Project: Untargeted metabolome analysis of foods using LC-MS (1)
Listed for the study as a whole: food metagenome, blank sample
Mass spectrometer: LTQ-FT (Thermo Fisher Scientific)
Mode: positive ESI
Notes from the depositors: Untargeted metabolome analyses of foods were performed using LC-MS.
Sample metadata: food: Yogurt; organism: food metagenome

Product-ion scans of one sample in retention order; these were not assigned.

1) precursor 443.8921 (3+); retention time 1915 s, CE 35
379.0772 7
385.2690 8
388.4875 11
394.4768 8
474.0659 15
483.4287 12
508.5817 29
517.4520 17
518.1647 9
577.1149 9
582.1833 60
591.0801 100
591.9904 9
600.0374 7

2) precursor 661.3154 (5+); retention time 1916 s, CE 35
557.0711 32
624.8596 17
628.3072 36
649.3105 21
650.8787 51
759.5748 26
760.2479 17
762.5646 35
764.5174 27
781.1072 17
785.2812 76
789.6708 100
1986.3064 52
1997.2751 59

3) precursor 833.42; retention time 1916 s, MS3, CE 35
447.2723 100
452.2828 10
548.2960 13
549.4312 19
567.3782 21
599.3784 19
632.3889 19
650.3810 75
668.2059 29
686.2700 13
779.4368 13
789.5435 14
797.5001 57
815.3503 96

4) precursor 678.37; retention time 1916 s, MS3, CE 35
286.1988 11
514.2627 24
523.0327 34
541.2288 76
551.4492 12
559.2559 100
562.2346 40
571.3178 36
577.6930 29
596.1750 28
599.3580 98
651.5706 12
660.2858 65
669.5146 13

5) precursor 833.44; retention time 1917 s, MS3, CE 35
249.1933 9
387.3622 13
447.2637 100
469.9880 9
548.5525 7
585.3835 7
632.4024 21
650.3672 71
668.5501 29
771.7703 10
779.5871 10
789.3997 15
797.4511 32
815.4527 100

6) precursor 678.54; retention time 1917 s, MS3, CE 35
523.4140 14
536.3581 11
541.3033 84
559.3012 79
562.4606 19
571.4094 100
574.2086 11
599.2728 64
603.4048 13
605.0075 12
617.3336 8
651.4022 25
660.3715 25
669.5213 23

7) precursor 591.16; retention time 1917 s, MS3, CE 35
473.7590 4
534.4770 7
560.1584 4
577.1113 34
582.1320 100

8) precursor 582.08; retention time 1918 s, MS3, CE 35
235.1925 18
417.4791 39
459.9097 17
473.7655 66
474.4394 27
508.3395 24
525.2427 35
525.9278 11
551.6145 15
559.8133 29
560.5227 23
564.4824 52
568.2009 100
573.1280 48

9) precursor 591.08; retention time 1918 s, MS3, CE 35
474.1346 8
560.0635 5
568.0612 6
577.0543 28
582.1321 100
582.8705 5

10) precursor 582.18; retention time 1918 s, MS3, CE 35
235.1681 14
403.4980 11
417.3793 22
451.6355 11
473.8848 56
474.8512 13
508.6152 21
525.4286 23
526.4698 8
559.7682 29
564.3810 41
567.9842 100
568.9219 10
573.1718 27

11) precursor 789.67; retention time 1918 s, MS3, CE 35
491.3943 13
503.6696 23
557.2300 13
643.9784 17
669.9179 21
716.7976 9
752.0390 25
755.8869 14
759.1151 11
762.9733 100
767.5013 11
776.2896 17
777.9820 14
780.3262 15

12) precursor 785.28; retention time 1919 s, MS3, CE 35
503.4802 17
512.5174 31
557.0537 66
637.5786 15
747.3356 42
748.3951 18
749.2440 14
751.4135 53
753.7452 25
755.8823 41
758.7080 100
759.9174 12
762.7880 89
774.0618 53

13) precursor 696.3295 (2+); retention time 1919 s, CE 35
447.2696 42
541.3298 20
548.3800 20
559.3002 68
613.8508 10
635.3192 12
678.3661 84
757.3227 11
833.5141 100
844.5076 27
927.5307 11
945.4372 73
1106.5823 16
1244.5731 14

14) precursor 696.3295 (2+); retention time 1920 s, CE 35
447.2390 42
541.2819 20
548.3146 16
559.3190 72
613.8890 11
635.3111 11
678.5480 99
757.3807 12
833.4352 100
844.4066 26
927.4786 10
945.4188 67
1106.5399 11
1244.6305 10

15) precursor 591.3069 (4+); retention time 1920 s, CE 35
529.9880 10
550.9871 12
672.3355 26
690.4023 13
706.4724 15
716.3801 12
722.4069 14
728.3930 35
732.2097 14
734.4947 41
738.2972 80
744.3978 100
1933.4803 24
1994.0223 97

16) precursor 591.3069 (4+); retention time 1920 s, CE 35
550.9196 12
672.2375 23
690.2950 10
706.4517 10
722.1345 14
728.2349 23
732.2750 13
734.2720 31
738.2896 69
744.2477 100
1915.8490 12
1929.1398 59
1956.3524 13
1993.3676 11

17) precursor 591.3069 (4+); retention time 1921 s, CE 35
551.1870 14
578.1459 10
662.4056 8
672.6130 21
684.4349 11
706.7225 14
722.3991 16
728.3770 21
732.4570 14
734.0546 11
734.7528 17
738.4620 74
744.4920 100
1997.6136 42

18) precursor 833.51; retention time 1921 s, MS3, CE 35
387.0723 10
447.3469 75
548.2779 16
624.4850 19
635.4023 14
642.3698 11
650.4762 100
668.4527 20
686.4766 47
779.2328 20
789.4482 25
797.0751 22
797.7014 46
815.4957 75

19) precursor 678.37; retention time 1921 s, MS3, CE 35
286.1797 34
345.2529 24
411.6304 11
430.6584 11
541.3422 100
559.3652 86
562.3894 14
564.3266 17
571.1796 55
599.2617 49
604.8586 39
651.7310 14
660.4684 55
669.4996 46

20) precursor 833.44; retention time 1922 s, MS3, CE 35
447.3334 100
452.0200 11
548.3461 15
599.3397 10
632.5502 25
635.4646 11
650.3018 62
668.4039 39
686.3398 15
771.3669 15
779.3758 11
789.5443 18
797.4110 85
815.5163 94

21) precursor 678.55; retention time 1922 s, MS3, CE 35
286.0351 9
339.4526 12
452.3716 17
514.2865 9
541.3399 100
559.3535 74
562.2121 25
571.5901 52
599.3196 61
638.2164 9
650.4286 11
660.4155 91
661.3505 9
669.2880 16

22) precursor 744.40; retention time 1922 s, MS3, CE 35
636.5537 5
656.5423 6
662.2642 28
666.2210 15
672.4081 100
673.4426 8
679.8745 5
684.1244 19
684.8442 10
690.5976 14
700.8787 4
720.4123 6
726.2123 9
732.3552 18

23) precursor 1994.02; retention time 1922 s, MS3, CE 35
1853.2319 14
1888.0891 91
1896.0974 13
1904.1311 13
1915.1067 34
1921.0681 72
1933.5405 37
1940.4919 14
1960.4436 17
1985.6609 23
1988.2827 28
1989.4436 38
1990.5818 100
1991.7419 23

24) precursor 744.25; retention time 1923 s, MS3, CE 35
636.3718 8
656.2845 8
662.3257 27
666.3044 10
672.2221 100
678.3046 11
684.3231 30
690.3940 13
726.3445 6
728.9493 13
732.3294 15

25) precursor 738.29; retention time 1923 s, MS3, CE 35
561.0086 9
567.2139 7
640.2726 6
653.2556 9
656.3372 27
660.1562 30
662.1921 63
666.2713 67
672.2759 100
673.1823 13
678.3024 14
684.2991 74
710.1241 6
726.0945 10

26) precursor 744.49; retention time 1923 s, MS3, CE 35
630.7403 7
662.2819 48
662.9492 16
666.3762 29
672.3080 100
678.5231 6
684.2762 33
685.1144 8
690.3351 20
717.9025 6
723.4930 12
726.7751 10
732.0955 38
732.8510 11

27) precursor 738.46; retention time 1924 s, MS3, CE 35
519.7921 6
562.9164 6
567.0084 5
603.5952 6
656.2795 11
657.7466 7
662.1939 52
663.1464 6
666.3116 58
672.4168 100
678.2285 12
678.8390 11
684.4256 56
726.8192 10

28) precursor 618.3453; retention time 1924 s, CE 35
311.1743 9
329.1901 12
396.2435 7
400.2906 16
406.1768 7
414.2597 8
424.1936 52
442.1354 63
485.2529 10
495.2535 68
496.3063 15
513.2661 100
582.3671 9
600.2946 89

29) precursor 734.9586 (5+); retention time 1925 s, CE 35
557.0626 6
691.9718 15
695.3679 54
831.6551 6
846.7571 8
854.2525 6
864.4576 25
868.9896 100
1090.9774 4
1925.9060 5
1968.0868 6
1973.8617 6
1989.8688 5
1994.8285 7

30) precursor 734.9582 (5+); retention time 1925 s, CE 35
557.1229 10
688.1971 5
691.7493 22
695.3925 51
831.6311 6
846.7639 5
854.4166 7
864.3978 25
868.9113 100
1090.4093 5
1180.3771 5
1931.5140 5
1995.0885 5
1999.3683 5

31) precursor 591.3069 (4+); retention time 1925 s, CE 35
550.8839 10
662.3737 11
672.3369 23
680.3112 10
706.4544 13
716.2822 12
722.3536 18
728.2768 30
732.4213 16
734.4362 30
738.4104 70
744.4225 100
1973.7024 17
1981.4802 16

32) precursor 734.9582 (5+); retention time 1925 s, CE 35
557.1514 12
691.9341 31
695.4103 100
846.6464 7
847.3923 8
854.3290 12
864.2617 31
864.9178 14
868.7507 100
869.3550 88
1180.4028 10
1968.1920 7
1990.6530 21
1998.1366 7

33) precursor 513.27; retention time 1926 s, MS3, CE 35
286.1562 4
311.1711 4
400.3140 15
478.1294 7
485.2537 20
495.2707 100
496.3876 32

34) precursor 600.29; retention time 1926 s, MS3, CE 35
268.2386 11
311.1393 20
329.1738 27
373.2072 37
396.1194 17
406.3218 12
414.1574 12
424.1624 85
442.2805 44
495.3210 51
556.5521 9
564.4086 8
582.3900 100
583.4870 21

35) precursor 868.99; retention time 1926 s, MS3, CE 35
556.9944 38
726.8773 13
742.7031 13
800.7070 14
813.9644 14
831.3979 16
832.9193 13
836.6137 26
837.7886 35
839.4723 25
842.1474 100
846.5906 66
847.2364 31
857.0674 14

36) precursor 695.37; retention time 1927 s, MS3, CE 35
548.3302 39
556.9216 100
557.5959 79
637.1617 56
642.1161 85
661.9828 82
666.1271 62
669.4391 97
670.3091 45
677.0922 42
677.7130 42
679.8615 49
682.5689 74
684.5361 61

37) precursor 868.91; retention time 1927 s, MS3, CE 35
503.5326 11
512.8973 9
556.9791 29
804.9734 11
813.7292 19
818.6067 19
830.9531 10
832.1318 11
833.2011 8
837.5801 14
839.6172 14
842.1142 52
846.5427 100
855.8770 9

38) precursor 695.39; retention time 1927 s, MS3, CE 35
548.3792 17
556.8532 64
557.4682 28
633.0424 26
645.4492 43
650.8892 18
658.0989 100
665.7082 65
670.3702 19
672.1662 39
673.7623 16
676.3977 17
678.9705 26
684.7405 57

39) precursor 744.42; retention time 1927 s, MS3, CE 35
316.3000 8
636.1747 12
652.2538 6
656.3099 14
662.3302 29
666.5782 36
672.3154 100
678.7295 12
684.0952 10
684.7546 26
690.4823 32
723.2449 6
726.5196 13
732.4979 56

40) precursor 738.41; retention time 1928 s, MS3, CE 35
567.4965 9
599.0900 9
634.7815 10
652.5906 12
656.6627 29
660.6954 9
662.2234 77
662.8952 38
666.4218 65
672.2931 100
672.9896 18
678.1786 9
684.3873 96
722.6456 8

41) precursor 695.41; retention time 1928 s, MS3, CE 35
503.3195 15
541.2487 12
556.9980 41
558.1386 11
572.6112 13
662.0374 100
662.7039 19
663.8762 12
667.4322 12
671.9839 16
673.9681 28
679.5559 16
682.9081 13
684.6129 66

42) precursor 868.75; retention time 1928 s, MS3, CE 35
503.5891 11
512.7637 16
556.8481 13
557.5939 9
737.4164 15
818.5037 21
827.6280 17
833.5484 24
835.2682 24
837.9437 10
839.7679 19
842.2534 100
846.5844 59
855.3509 14

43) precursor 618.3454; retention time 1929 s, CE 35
311.1033 9
329.2206 14
400.1543 18
406.1398 8
414.1783 11
424.1951 53
442.2321 58
485.4092 16
495.2539 69
496.3680 15
513.2344 100
582.4494 7
600.3315 96
601.3132 6

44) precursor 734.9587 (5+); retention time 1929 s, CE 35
557.1662 11
691.8270 15
695.4360 50
831.6837 6
854.3210 9
860.0591 4
864.3374 19
864.9399 10
868.9965 100
1969.4164 15

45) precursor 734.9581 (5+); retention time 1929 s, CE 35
557.0535 10
691.7200 15
695.3500 46
846.7188 9
854.0618 5
864.4197 30
868.8762 100
1090.7423 5
1180.2612 5
1960.4557 5
1981.9275 10

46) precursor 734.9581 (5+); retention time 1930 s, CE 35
557.0636 9
691.8950 18
695.4411 78
831.6292 4
842.2609 4
847.0550 5
854.5466 5
864.3997 28
865.1893 5
868.3582 5
869.0099 100
1180.5729 5
1974.3925 6
1998.4392 6

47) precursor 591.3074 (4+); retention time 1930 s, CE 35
537.4578 12
546.5381 11
550.9534 11
672.3889 21
690.3156 15
716.3883 12
722.2433 15
728.3062 34
732.2992 15
734.3427 31
738.4324 62
744.3930 100
1968.4882 13
1996.0642 11

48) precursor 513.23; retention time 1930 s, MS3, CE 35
285.9874 4
311.3038 4
329.2629 5
400.1910 12
485.3721 17
495.2595 100
496.3636 25

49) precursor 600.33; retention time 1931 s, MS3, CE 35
268.1285 13
311.1681 28
329.2032 25
355.1904 9
373.2987 25
396.3190 23
406.2286 26
414.2926 17
424.1603 100
442.1702 49
495.4327 48
556.3647 13
582.3516 90
583.5444 30

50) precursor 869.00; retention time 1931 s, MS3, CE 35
512.6511 12
548.2218 12
556.7972 25
557.5428 27
809.7466 16
814.1445 15
818.8307 12
824.1539 9
831.4539 20
835.0452 18
837.7906 13
839.8149 10
842.2153 100
846.6380 89

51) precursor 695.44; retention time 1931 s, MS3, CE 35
503.5648 42
557.1337 100
558.1474 24
633.0233 23
638.2162 41
661.8429 22
665.4722 56
667.0622 20
674.1219 25
677.3665 29
679.4318 27
681.4515 25
682.4718 36
684.5949 30

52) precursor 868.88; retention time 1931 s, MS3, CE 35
512.5349 16
557.1573 63
805.4719 17
813.6953 26
818.0488 28
827.1489 22
832.2824 20
833.4183 20
837.0541 22
837.9036 40
839.5495 49
842.0156 100
846.2391 58
846.9214 58

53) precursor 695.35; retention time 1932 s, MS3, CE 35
503.6752 13
557.0319 72
618.2847 18
619.2014 12
641.9114 13
643.8203 16
654.9062 14
658.3641 63
661.8727 100
665.4534 65
669.4675 20
676.8152 18
683.3432 37
684.6815 44

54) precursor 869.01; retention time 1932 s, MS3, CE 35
512.5854 37
557.0133 30
748.7912 16
809.1091 22
813.8930 30
831.5031 24
834.9106 27
837.4241 65
838.2462 23
839.5612 31
842.3057 100
846.4752 82
847.1584 28
855.8242 17

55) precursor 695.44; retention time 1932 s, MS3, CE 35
512.7341 12
557.1151 100
635.7132 16
638.5834 21
661.7968 57
662.4501 28
665.7360 52
668.2067 23
669.4048 19
670.2642 22
674.0031 26
679.3817 16
683.1492 19
684.6722 84

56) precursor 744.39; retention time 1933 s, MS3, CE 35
633.6265 7
639.5272 10
648.1515 7
657.6235 10
660.0734 13
662.3690 37
666.1501 11
666.8376 13
667.8350 6
672.3831 100
684.2581 36
690.4755 25
726.3592 13
732.2548 38

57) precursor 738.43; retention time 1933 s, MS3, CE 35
636.3254 9
648.1836 6
656.5984 22
657.7792 12
662.3256 53
666.2450 62
672.3247 100
673.0247 27
673.7133 8
678.5867 11
684.3646 57
694.9337 9
719.9918 7
726.5811 21

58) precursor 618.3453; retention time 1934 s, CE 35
311.2620 8
329.3035 11
400.2494 20
406.3931 5
414.3679 11
424.1539 61
442.1945 57
467.3015 6
485.3658 15
495.2582 75
496.2581 15
513.3325 100
582.3535 12
600.3459 94

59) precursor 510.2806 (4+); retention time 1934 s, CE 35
598.6418 8
630.4133 17
636.3633 100
796.0430 5
796.6600 5
1967.4650 6

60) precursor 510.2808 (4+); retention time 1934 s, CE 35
598.5950 9
630.4009 17
636.2884 100
796.2353 12

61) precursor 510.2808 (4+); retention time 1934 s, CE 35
598.8033 7
630.2769 9
630.9947 5
636.4434 100
796.3839 7
1992.9169 4

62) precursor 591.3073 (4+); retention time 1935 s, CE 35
529.8547 10
550.9489 11
672.3007 22
680.1365 12
700.6501 11
722.2604 11
728.2576 25
732.2493 19
734.2234 28
738.2592 64
744.3193 100
1874.8033 12
1912.6854 16
1986.2528 13

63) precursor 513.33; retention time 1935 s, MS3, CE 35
286.2845 4
329.2022 5
400.2997 13
485.3419 16
495.2867 100
496.3360 31

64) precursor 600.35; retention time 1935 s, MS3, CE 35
268.3227 13
311.2594 37
329.1986 23
373.4099 46
396.4619 17
406.2210 18
414.4039 10
424.2276 100
425.2358 10
442.1912 65
495.2925 67
564.4091 10
582.3664 81
583.4250 45

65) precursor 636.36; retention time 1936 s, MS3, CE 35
202.9298 27
316.1651 73
525.1372 21
531.3245 100
562.8229 16
568.6464 58
569.2547 73
592.6224 20
598.8345 22
607.4417 10
621.1489 18
624.3058 16
624.9167 10
627.0209 75

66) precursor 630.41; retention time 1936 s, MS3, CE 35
316.2106 12
494.8302 12
521.2056 16
525.2236 100
532.8077 18
549.9797 23
554.0809 27
562.8878 49
563.4970 28
569.8379 8
587.7888 18
592.3050 17
620.9074 74
627.9414 9

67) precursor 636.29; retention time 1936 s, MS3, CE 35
203.0821 18
271.1714 6
316.1638 46
455.1017 6
531.2531 100
532.0942 6
563.0532 10
568.8381 65
586.8613 9
598.7217 25
620.6923 23
621.5601 23
624.3967 15
626.7812 52

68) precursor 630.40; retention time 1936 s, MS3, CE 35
202.8315 15
316.1237 20
461.9727 16
515.7968 16
521.6999 19
525.7930 31
569.5110 100
578.5933 15
579.4868 17
583.9431 23
586.5358 22
614.7801 64
615.6436 64
621.0873 91

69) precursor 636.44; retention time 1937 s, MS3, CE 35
202.9959 16
271.0849 11
316.2533 55
525.2182 13
531.3178 100
563.0909 30
568.8412 46
569.4655 25
598.6874 18
620.9037 33
621.7570 49
624.4624 43
626.7527 34
627.4988 28

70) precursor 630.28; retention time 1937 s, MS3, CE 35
202.9081 13
315.9868 17
492.7927 13
501.6981 16
518.1771 8
525.1329 24
525.8960 8
563.1926 13
565.2051 9
569.5359 12
592.5068 40
594.1826 9
615.5976 9
621.2151 100

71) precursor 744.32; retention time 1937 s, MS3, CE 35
626.9125 5
636.2181 5
638.2097 6
660.2213 11
662.2040 28
663.0648 7
666.2574 28
672.2624 100
677.1953 7
684.3615 30
690.3456 10
726.1158 7
728.9801 12
732.3806 53

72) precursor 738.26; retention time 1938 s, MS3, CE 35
634.5876 16
640.6665 6
656.2371 13
660.2975 15
662.3447 45
663.3771 7
666.2484 85
668.1966 7
672.2883 100
678.2731 21
683.9377 13
684.5419 25
726.1067 7
726.7418 8

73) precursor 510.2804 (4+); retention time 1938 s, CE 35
598.6647 7
630.4655 16
636.4306 100
796.0728 6
796.7039 4
1969.0515 9
1986.7488 11

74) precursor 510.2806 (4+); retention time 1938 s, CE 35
598.5906 8
630.3867 19
636.2952 100
796.2538 12
1975.7731 6

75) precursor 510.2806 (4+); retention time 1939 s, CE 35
599.0367 5
630.1946 6
630.8535 9
635.8763 4
636.4982 100
796.3270 9

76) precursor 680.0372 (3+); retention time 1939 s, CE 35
627.0694 16
630.2701 20
636.3755 61
796.1125 35
796.7833 30
798.2413 90
853.4175 20
862.4146 37
888.3757 18
897.3542 52
953.8655 100
954.6785 30
1986.6223 20
1994.6014 16

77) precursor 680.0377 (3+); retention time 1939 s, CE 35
626.8945 16
630.3068 27
636.3003 53
787.3002 15
796.2123 72
798.1912 83
853.8386 25
862.3176 40
888.3696 16
897.2473 55
953.8181 100
1985.7581 21
1994.4135 13
1998.0966 18

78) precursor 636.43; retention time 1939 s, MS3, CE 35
203.0818 8
316.1266 31
525.8073 7
531.2620 100
562.9838 7
568.9300 59
569.6265 8
586.4540 6
592.5526 6
598.3940 9
615.5184 9
621.4011 34
624.0770 11
626.9955 33

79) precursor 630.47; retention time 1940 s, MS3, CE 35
203.0237 16
270.9434 16
316.2866 34
488.0063 16
525.3939 53
526.5067 10
560.7868 15
562.8999 47
563.5169 10
569.5047 11
581.3455 12
586.6035 9
592.8636 30
621.0867 100

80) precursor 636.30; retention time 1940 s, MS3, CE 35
202.9765 16
270.9784 7
316.1411 32
525.1674 6
531.2061 100
562.9097 18
568.8752 62
592.6991 11
598.5031 12
621.0162 27
621.9673 7
624.3343 20
625.0999 6
626.9406 72

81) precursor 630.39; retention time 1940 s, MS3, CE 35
198.9174 11
203.0656 44
271.2191 64
288.0368 11
316.4272 90
404.9059 32
519.4000 82
538.4748 17
569.3272 48
579.6721 18
586.5582 14
592.5190 12
617.0623 14
621.0113 100

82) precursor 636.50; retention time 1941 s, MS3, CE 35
202.9543 10
270.9769 7
316.1454 25
525.5757 13
531.3074 100
562.0305 5
568.9667 95
593.1769 5
598.6321 8
620.5905 6
621.4879 14
624.5168 25
627.0569 52
627.7581 6

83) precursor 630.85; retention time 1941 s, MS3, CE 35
203.0461 10
204.0235 13
316.0258 22
493.5816 15
525.3087 28
563.1789 17
565.4532 10
569.5361 46
570.6531 27
607.0923 16
615.7294 18
618.7398 21
621.3047 100
623.0545 14

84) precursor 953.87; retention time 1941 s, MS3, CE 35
640.5126 6
697.1501 6
782.3397 8
783.6078 5
787.2664 20
796.2100 100
798.3754 11
840.6326 8
852.7549 6
854.5659 7
897.0330 5
936.4667 8
940.1325 4
944.7731 8

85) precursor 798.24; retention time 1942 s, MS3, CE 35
631.6882 14
640.6490 100
697.0572 4
780.0958 4

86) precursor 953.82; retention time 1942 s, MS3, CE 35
640.7121 8
696.9982 4
782.1089 5
783.5839 5
787.2958 34
796.1357 100
796.7807 21
852.8411 7
940.3295 7

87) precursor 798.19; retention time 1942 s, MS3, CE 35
623.0672 4
626.7637 5
631.7249 8
640.6849 100
697.2503 10
789.1751 7

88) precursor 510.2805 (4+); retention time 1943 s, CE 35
598.7388 8
630.2649 12
631.0530 5
636.3779 100
796.3558 10
1998.6005 4

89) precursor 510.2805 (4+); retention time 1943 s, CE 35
598.6611 8
630.3740 17
636.3107 100
796.0237 6
1999.1868 6

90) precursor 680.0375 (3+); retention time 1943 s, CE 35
591.4442 15
627.0417 20
630.3938 25
636.4028 66
796.0602 31
796.7106 27
798.2708 79
853.7665 21
862.2458 26
888.2874 19
897.3140 43
953.8377 100
954.6761 20
1916.7429 12

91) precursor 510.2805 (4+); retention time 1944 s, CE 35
598.6845 8
630.3278 12
630.9772 6
636.4606 100
796.0809 4
796.7310 5
1994.0504 6
